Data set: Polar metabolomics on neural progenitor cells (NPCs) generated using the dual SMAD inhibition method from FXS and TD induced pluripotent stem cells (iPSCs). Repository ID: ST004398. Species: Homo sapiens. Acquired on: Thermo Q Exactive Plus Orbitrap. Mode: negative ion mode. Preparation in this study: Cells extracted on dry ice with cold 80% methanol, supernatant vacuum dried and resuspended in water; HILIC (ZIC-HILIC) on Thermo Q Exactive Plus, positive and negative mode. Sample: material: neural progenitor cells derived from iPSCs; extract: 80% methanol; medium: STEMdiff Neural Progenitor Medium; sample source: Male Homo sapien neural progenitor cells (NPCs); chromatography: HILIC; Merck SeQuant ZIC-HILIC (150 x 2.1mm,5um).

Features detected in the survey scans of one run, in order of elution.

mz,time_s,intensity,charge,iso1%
327.036,466,2.7e5,-,-
268.901,466,2.4e5,-,-
144.065,466,2.4e5,-,-
130.013,466,2.3e5,-,-
396.983,466,2.2e5,-,-
221.047,466,2.0e5,-,-
464.981,466,1.9e5,-,-
300.002,466,1.8e5,-,-
405.014,466,1.8e5,-,-
387.003,466,1.7e5,-,-
222.024,466,1.5e5,-,-
247.040,466,1.5e5,-,-
248.071,466,1.4e5,-,-
347.075,466,7.8e5,1,13
299.025,466,7.5e5,-,-
293.176,466,7.2e5,1,22
328.168,466,3.1e5,-,-
298.028,466,1.9e5,-,-
470.082,466,1.7e5,-,-
412.072,466,1.5e5,-,-
506.059,466,1.5e5,-,-
210.982,467,1.2e6,-,-
160.841,467,1.1e6,-,-
145.013,467,1.1e6,-,-
162.838,467,9.9e5,-,-
237.124,467,8.3e5,1,17
190.035,467,7.4e5,-,-
134.864,467,4.8e5,-,-
83.012,467,4.0e5,-,-
130.021,467,3.1e5,-,-
245.007,467,2.7e5,-,-
189.003,467,2.0e5,-,-
245.078,467,1.9e5,-,-
227.951,467,1.5e5,-,-
306.100,467,5.1e5,-,-
353.014,467,1.8e5,-,-
355.011,467,1.4e5,-,-
101.023,468,1.3e6,-,-
211.001,468,4.2e5,-,-
158.081,468,3.4e5,-,-
295.055,468,2.2e5,-,-
197.807,470,1.0e6,-,-
116.034,470,8.9e5,-,-
195.810,470,7.6e5,-,-
90.026,470,6.0e5,-,-
142.040,470,5.9e5,-,-
199.804,470,4.7e5,-,-
168.040,470,3.6e5,-,-
148.062,470,3.0e5,-,-
206.068,470,2.9e5,-,-
167.056,470,2.6e5,-,-
137.054,470,2.5e5,-,-
201.089,470,2.4e5,-,-
253.009,470,2.2e5,-,-
229.072,470,2.1e5,-,-
108.032,470,2.0e5,-,-
170.996,470,1.8e5,-,-
209.067,470,1.7e5,-,-
139.061,470,1.7e5,-,-
187.081,470,1.7e5,-,-
178.006,470,1.6e5,-,-
233.104,470,1.5e5,-,-
258.111,470,1.4e5,-,-
377.002,471,2.2e5,-,-
399.095,471,1.6e5,-,-
322.095,471,1.5e5,-,-
192.066,473,1.0e6,-,-
142.050,473,9.3e5,-,-
193.065,473,5.8e5,-,-
382.104,473,4.4e5,-,-
119.033,473,3.6e5,-,-
271.102,473,3.6e5,-,-
73.028,473,3.2e5,-,-
199.170,473,2.9e5,-,-
96.976,473,2.3e5,-,-
143.070,473,2.2e5,-,-
310.078,473,1.8e5,-,-
387.078,473,1.5e5,-,-
298.114,473,7.5e5,1,11
249.109,473,2.2e5,-,-
130.086,474,8.3e5,-,-
353.090,474,4.0e5,1,14
84.027,474,3.0e5,-,-
157.086,474,2.3e5,-,-
211.083,474,1.8e5,-,-
269.212,474,1.7e5,-,-
131.043,474,1.6e5,-,-
176.065,474,1.6e5,-,-
94.037,474,1.5e5,-,-
125.071,474,1.4e5,-,-
112.998,474,1.4e5,-,-
188.020,475,9.9e5,-,-
283.114,475,7.0e5,-,-
135.044,475,5.1e5,-,-
190.017,475,3.6e5,-,-
187.097,475,2.2e5,-,-
76.987,475,2.1e5,-,-
127.014,475,1.5e5,-,-
126.055,475,1.5e5,-,-
242.080,477,8.2e5,1,8
71.012,477,7.7e5,-,-
139.983,477,6.6e5,-,-
387.165,477,6.6e5,1,13
197.021,477,5.1e5,-,-
112.050,477,4.2e5,-,-
89.042,477,3.9e5,-,-
294.069,477,2.8e5,1,13
108.044,477,2.5e5,-,-
129.029,477,2.5e5,-,-
158.054,477,2.4e5,-,-
124.039,477,2.1e5,-,-
166.043,477,1.7e5,-,-
106.048,477,1.6e5,-,-
396.095,477,1.4e5,-,-
256.095,477,5.6e5,1,7
292.073,478,8.7e5,-,-
254.015,478,5.8e5,-,-
310.126,478,5.4e5,1,11
100.984,478,2.3e5,-,-
217.037,478,1.9e5,-,-
282.065,478,1.9e5,-,-
242.051,478,1.8e5,-,-
134.046,478,1.6e5,-,-
366.109,478,8.9e5,-,-
74.992,480,1.7e5,-,-
293.010,480,3.9e5,-,-
85.028,481,8.4e5,-,-
166.053,481,4.0e5,-,-
172.957,481,2.4e5,-,-
547.169,481,1.9e5,1,24
215.021,481,1.7e5,-,-
212.074,481,1.5e5,-,-
182.963,481,1.5e5,-,-
179.056,482,1.1e6,-,-
71.012,482,1.0e6,-,-
113.023,482,1.0e6,-,-
116.070,482,5.3e5,-,-
205.159,482,2.7e5,-,-
103.998,482,1.9e5,-,-
295.007,482,1.5e5,-,-
445.083,483,1.6e5,1,22
346.056,484,1.1e6,1,12
154.061,484,1.0e6,-,-
80.964,484,5.2e5,-,-
180.040,484,2.8e5,-,-
164.065,484,2.3e5,-,-
280.030,484,2.2e5,-,-
137.071,484,2.1e5,-,-
125.071,484,2.1e5,-,-
363.109,484,2.1e5,-,-
90.970,484,1.8e5,-,-
170.996,484,1.8e5,-,-
154.025,484,1.8e5,-,-
168.077,484,1.8e5,-,-
234.015,484,1.5e5,-,-
307.115,484,1.2e6,1,15
364.106,484,7.6e5,1,11
294.029,484,4.3e5,1,9
427.126,484,2.7e5,1,15
397.079,484,2.0e5,-,-
207.088,485,3.9e5,-,-
182.046,485,3.8e5,-,-
205.017,485,3.1e5,-,-
147.055,485,2.3e5,-,-
214.109,485,1.9e5,-,-
262.050,485,1.8e5,-,-
139.061,485,1.5e5,-,-
288.076,486,2.4e5,-,-
183.067,487,9.8e5,-,-
203.020,487,9.1e5,-,-
237.089,487,7.4e5,-,-
241.084,487,6.4e5,-,-
230.104,487,6.3e5,-,-
229.084,487,5.7e5,-,-
226.073,487,5.5e5,-,-
201.089,487,5.1e5,-,-
231.098,487,4.9e5,1,9
246.099,487,4.6e5,-,-
224.094,487,4.6e5,-,-
219.088,487,4.4e5,-,-
230.068,487,4.2e5,-,-
149.034,487,4.1e5,-,-
251.105,487,4.0e5,-,-
170.046,487,4.0e5,-,-
115.029,487,4.0e5,-,-
190.061,487,3.9e5,-,-
223.073,487,3.7e5,-,-
197.082,487,3.6e5,-,-
253.084,487,3.5e5,-,-
174.041,487,3.4e5,-,-
151.069,487,2.9e5,-,-
164.057,487,2.8e5,-,-
278.116,487,2.7e5,-,-
231.089,487,2.7e5,-,-
215.057,487,2.7e5,-,-
187.081,487,2.7e5,-,-
229.073,487,2.5e5,-,-
199.097,487,2.4e5,-,-
139.014,487,2.2e5,-,-
149.071,487,2.2e5,-,-
